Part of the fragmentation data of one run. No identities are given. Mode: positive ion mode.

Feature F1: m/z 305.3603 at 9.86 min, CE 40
mz,intensity
59.001,15
61.949,14
80.023,15
153.943,16
216.012,100
216.040,71
216.059,42
245.080,15
250.741,19
300.970,26

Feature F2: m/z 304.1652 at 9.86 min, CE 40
mz,intensity
300.940,69
300.982,100

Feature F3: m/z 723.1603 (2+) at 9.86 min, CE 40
mz,intensity
146.982,4
160.617,19
161.119,3
169.622,44
170.124,9
176.630,2
178.627,14
213.428,5
213.454,14
300.948,3
301.253,100
301.754,37
302.255,5
321.766,2
338.236,3
441.888,56
442.390,35
442.891,9
599.500,3

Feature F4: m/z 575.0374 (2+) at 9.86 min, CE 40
mz,intensity
81.070,9
95.086,10
170.639,7
293.264,60
293.765,30
294.264,9
302.269,62
302.771,32
303.270,11
309.277,7
311.274,8
320.244,5
322.259,22
323.260,6
340.270,11
433.900,100
434.401,69
434.901,25
442.905,14
443.406,9
443.906,4
575.038,26

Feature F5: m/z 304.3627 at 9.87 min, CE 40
mz,intensity
214.279,100
300.952,20

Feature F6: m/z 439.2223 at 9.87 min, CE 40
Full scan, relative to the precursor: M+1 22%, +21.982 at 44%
mz,intensity
90.977,2
158.964,1
176.992,9
304.262,1
439.222,100

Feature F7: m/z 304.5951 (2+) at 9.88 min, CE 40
mz,intensity
214.307,47
214.334,100
300.954,37

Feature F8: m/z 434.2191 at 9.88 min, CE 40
mz,intensity
55.055,4
57.071,4
69.071,3
83.086,2
90.977,2
120.966,3
152.947,3
170.957,3
293.264,12
293.765,7
294.265,2
299.196,6
302.269,12
302.771,6
303.271,2
304.261,100
305.264,10
309.277,3
314.277,7
322.260,4
340.269,4

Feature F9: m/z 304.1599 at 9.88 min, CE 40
mz,intensity
216.041,100
300.953,21

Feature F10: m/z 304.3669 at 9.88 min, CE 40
mz,intensity
216.029,100

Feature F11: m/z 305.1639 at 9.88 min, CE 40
mz,intensity
215.981,44
216.023,100
216.058,27
218.927,29
221.763,28
222.879,24
300.965,46

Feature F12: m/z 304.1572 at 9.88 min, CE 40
mz,intensity
216.031,100
300.967,50

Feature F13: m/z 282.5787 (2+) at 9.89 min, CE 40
mz,intensity
55.055,49
57.071,60
67.055,20
69.071,100
71.086,38
81.071,38
83.086,89
93.070,23
95.086,41
97.065,24
97.102,75
100.076,31
107.086,22
109.102,29
111.081,22
111.117,32
114.092,29
121.101,32
135.117,37
149.133,26
247.242,68
265.253,72

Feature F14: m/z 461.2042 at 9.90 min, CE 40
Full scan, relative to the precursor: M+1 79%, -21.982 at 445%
mz,intensity
124.938,8
180.964,1
214.071,1
461.203,100

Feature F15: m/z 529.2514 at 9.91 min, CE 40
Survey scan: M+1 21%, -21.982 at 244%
mz,intensity
124.938,13
198.974,97
214.911,3
216.985,2
437.204,100
438.208,3
461.204,15
511.241,3
529.251,96

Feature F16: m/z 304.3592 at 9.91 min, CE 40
mz,intensity
300.944,100
300.986,71

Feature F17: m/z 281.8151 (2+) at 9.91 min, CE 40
mz,intensity
55.055,51
57.071,63
69.071,100
71.086,37
81.070,40
83.086,90
93.070,23
95.086,46
97.065,26
97.102,81
100.076,35
107.086,24
109.102,28
111.081,26
111.117,38
114.092,35
121.101,35
128.107,21
135.117,37
149.133,31
247.242,82
265.253,92

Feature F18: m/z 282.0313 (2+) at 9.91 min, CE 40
mz,intensity
55.055,51
57.071,62
67.055,20
69.071,100
71.086,36
81.070,39
83.086,90
95.086,42
97.065,25
97.102,77
100.076,30
107.086,24
109.102,29
111.081,23
111.117,35
114.092,31
121.101,30
128.107,21
135.117,38
149.133,27
247.242,71
265.253,75

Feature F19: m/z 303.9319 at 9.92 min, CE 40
mz,intensity
300.973,100

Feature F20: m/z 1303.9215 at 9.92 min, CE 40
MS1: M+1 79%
mz,intensity
98.985,4
104.107,15
125.000,20
184.073,100
522.356,19
782.569,27
783.570,2
1303.919,10

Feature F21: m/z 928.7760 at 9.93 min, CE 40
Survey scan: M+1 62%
mz,intensity
84.960,12
117.102,4
120.158,4
144.086,4
300.925,7
300.981,14
318.212,6
320.226,21
336.223,18
338.237,80
366.181,3
366.231,100
366.280,9
367.237,6
595.864,4

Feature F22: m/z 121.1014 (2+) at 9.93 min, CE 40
mz,intensity
52.792,10
59.600,11
62.177,11
62.331,11
63.048,13
79.055,63
88.953,22
93.070,100
103.377,13
105.070,34
114.787,12
121.102,79
170.676,12
219.991,14
220.032,20
221.665,30
221.688,17

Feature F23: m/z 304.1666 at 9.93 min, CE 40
mz,intensity
216.020,66
216.047,100
300.966,44

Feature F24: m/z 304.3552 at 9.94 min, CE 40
mz,intensity
216.025,100
300.957,28

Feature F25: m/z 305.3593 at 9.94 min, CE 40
mz,intensity
59.077,26
144.851,29
300.943,100
300.984,68

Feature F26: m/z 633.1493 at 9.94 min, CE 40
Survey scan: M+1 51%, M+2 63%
mz,intensity
95.086,2
300.953,3
305.252,3
319.231,2
320.242,4
321.245,7
322.260,13
323.261,20
324.257,11
340.270,10
341.272,17
342.269,10
350.254,18
351.256,30
352.253,16
354.284,2
368.264,10
369.267,19
370.264,10
383.281,4
387.278,3
633.149,100

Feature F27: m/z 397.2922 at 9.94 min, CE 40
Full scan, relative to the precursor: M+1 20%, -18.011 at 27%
mz,intensity
56.965,1
84.960,5
300.966,1
318.210,1
320.226,3
334.203,1
336.221,2
338.236,11
366.231,14
397.292,100

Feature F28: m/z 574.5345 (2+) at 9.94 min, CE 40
mz,intensity
81.070,6
95.086,5
170.639,6
214.094,7
293.264,56
293.765,18
302.269,75
302.771,25
309.277,13
311.274,14
311.776,5
320.243,5
322.259,24
340.270,12
433.900,100
434.401,50
434.899,7
442.905,20
443.406,10
449.913,6
454.413,6
574.539,55

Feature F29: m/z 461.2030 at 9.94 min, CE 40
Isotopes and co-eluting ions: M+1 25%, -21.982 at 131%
mz,intensity
90.977,1
124.938,8
180.963,1
198.975,1
300.947,1
325.212,10
326.214,1
393.197,1
461.204,100

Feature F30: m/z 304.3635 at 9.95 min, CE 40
mz,intensity
300.965,100

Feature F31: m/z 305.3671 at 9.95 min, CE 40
mz,intensity
83.106,20
101.986,21
183.006,26
215.988,58
216.024,100
300.955,42

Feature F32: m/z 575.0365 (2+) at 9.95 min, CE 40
mz,intensity
81.070,19
95.086,16
109.102,7
214.935,11
293.264,60
293.765,26
294.265,8
302.269,93
302.770,43
303.270,15
309.277,10
311.275,19
311.775,8
322.259,32
323.262,9
340.270,12
433.900,100
434.401,67
434.902,25
442.905,22
443.407,15
575.039,55

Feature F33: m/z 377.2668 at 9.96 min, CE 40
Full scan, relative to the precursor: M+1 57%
mz,intensity
51.941,1
81.070,1
90.977,1
214.899,1
214.933,4
216.022,1
216.042,2
216.061,2
216.082,1
300.966,2
345.174,1
377.264,100

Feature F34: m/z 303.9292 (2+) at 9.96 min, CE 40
mz,intensity
216.061,100

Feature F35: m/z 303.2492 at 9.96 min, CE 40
mz,intensity
76.062,19
76.067,16
94.031,5
152.198,5
161.119,4
162.115,5
170.124,10
171.123,6
172.120,4
216.025,8
216.062,18
300.956,7
303.250,100

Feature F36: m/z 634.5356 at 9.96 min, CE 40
mz,intensity
70.945,10
81.070,11
89.014,11
90.977,36
158.964,17
226.951,30
300.951,50
304.261,21
324.257,24
325.261,28
342.269,21
343.272,16
352.255,20
353.265,100
370.266,16
371.265,16
452.362,10

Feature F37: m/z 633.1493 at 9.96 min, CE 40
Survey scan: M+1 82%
mz,intensity
300.975,3
305.249,2
319.232,2
320.242,4
321.245,7
322.260,16
323.262,25
324.258,14
339.257,3
340.269,14
341.272,22
342.269,11
350.254,20
351.256,34
352.254,18
368.264,11
369.267,23
370.262,12
383.280,3
387.278,4
388.272,3
633.150,100

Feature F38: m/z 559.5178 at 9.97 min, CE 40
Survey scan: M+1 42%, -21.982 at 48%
mz,intensity
300.976,1
559.517,100

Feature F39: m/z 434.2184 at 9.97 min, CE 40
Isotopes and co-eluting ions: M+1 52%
mz,intensity
57.070,2
64.978,3
152.947,4
170.957,3
293.263,3
302.270,3
304.261,100
305.265,9
314.277,4
419.283,7

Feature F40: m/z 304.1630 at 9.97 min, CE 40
mz,intensity
216.016,100
216.052,98
300.971,61

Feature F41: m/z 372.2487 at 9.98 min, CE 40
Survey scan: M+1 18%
mz,intensity
73.048,3
90.977,100
214.966,3
215.005,4
304.261,45
305.265,4

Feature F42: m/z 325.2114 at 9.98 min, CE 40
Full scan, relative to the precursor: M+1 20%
mz,intensity
214.745,3
300.946,1
325.211,100

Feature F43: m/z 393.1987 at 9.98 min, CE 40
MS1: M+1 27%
mz,intensity
90.977,5
155.010,2
325.211,100
326.215,11

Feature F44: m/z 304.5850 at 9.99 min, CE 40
mz,intensity
216.009,43
216.035,100
300.953,47

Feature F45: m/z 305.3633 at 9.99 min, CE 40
mz,intensity
120.083,14
128.949,15
163.022,17
300.937,31
300.978,100

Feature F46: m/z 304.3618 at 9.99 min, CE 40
mz,intensity
300.972,100

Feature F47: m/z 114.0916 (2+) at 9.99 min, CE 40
mz,intensity
60.787,14
62.502,41
69.070,33
71.086,26
72.081,27
73.591,13
97.065,20
114.092,100
136.937,12
145.648,13
153.018,14
157.673,12
168.351,13
176.515,14
190.528,14
223.779,13

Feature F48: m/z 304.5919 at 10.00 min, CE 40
mz,intensity
300.960,100

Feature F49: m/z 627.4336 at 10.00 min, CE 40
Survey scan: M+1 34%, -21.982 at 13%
mz,intensity
300.974,2
325.211,100
326.215,3
627.433,7

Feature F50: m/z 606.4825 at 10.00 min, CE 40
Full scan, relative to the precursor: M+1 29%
mz,intensity
104.107,4
300.939,7
300.979,17
324.190,8
325.212,100
326.215,10
409.312,5

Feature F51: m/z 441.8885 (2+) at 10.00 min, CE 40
mz,intensity
160.617,19
161.119,3
169.622,48
170.124,7
176.630,6
178.627,14
179.129,2
301.252,100
301.754,34
302.256,3
321.766,3
338.237,2
441.888,11

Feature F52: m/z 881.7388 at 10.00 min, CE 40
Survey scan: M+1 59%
mz,intensity
97.968,2
110.975,2
214.814,25
300.944,3
300.982,4
319.195,100
319.232,2
320.197,4
337.205,82
337.251,3
338.209,3
351.220,10
600.467,42
601.464,4

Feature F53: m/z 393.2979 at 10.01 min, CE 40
mz,intensity
90.977,5
325.211,100
326.215,12
393.298,17

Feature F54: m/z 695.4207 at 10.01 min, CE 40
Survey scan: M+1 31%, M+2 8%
mz,intensity
90.977,2
216.088,3
325.211,100
326.216,4
393.199,4
627.434,15
628.435,2

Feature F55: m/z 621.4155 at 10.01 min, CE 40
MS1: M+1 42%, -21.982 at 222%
mz,intensity
69.043,2
69.048,2
216.084,1
216.111,2
300.961,1
621.415,100

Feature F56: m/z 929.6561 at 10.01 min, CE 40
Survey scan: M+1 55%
mz,intensity
325.212,100
326.215,3
627.434,38
929.654,16

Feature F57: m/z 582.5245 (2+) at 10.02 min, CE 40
mz,intensity
160.617,19
161.118,3
169.622,47
170.123,6
176.630,4
178.628,16
213.399,5
301.077,5
301.142,3
301.253,100
301.754,27
303.216,7
321.228,17
321.765,3
339.238,3
441.822,5
441.888,46
442.389,20

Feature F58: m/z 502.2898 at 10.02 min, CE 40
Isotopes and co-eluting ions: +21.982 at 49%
mz,intensity
67.055,3
71.074,4
81.071,2
86.097,22
95.086,2
115.036,2
125.000,8
163.016,8
176.992,3
184.074,3
195.003,100
213.775,3
213.814,3
300.964,2
308.295,7

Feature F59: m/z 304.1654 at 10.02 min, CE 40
mz,intensity
300.977,100

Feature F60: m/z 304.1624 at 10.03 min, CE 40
mz,intensity
62.480,41
300.956,100

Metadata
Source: Triticum aestivum
Instrument: Thermo Q Exactive HF-X Orbitrap
Sample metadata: strain: Zhoumai 22; method: positive polarity, C18; extract: 80% methanol; material: grain; sample source: wheat grains; chromatography: Reversed phase; Thermo Hypersil GOLD C18 (100 x 2.1mm, 1.9um)
Data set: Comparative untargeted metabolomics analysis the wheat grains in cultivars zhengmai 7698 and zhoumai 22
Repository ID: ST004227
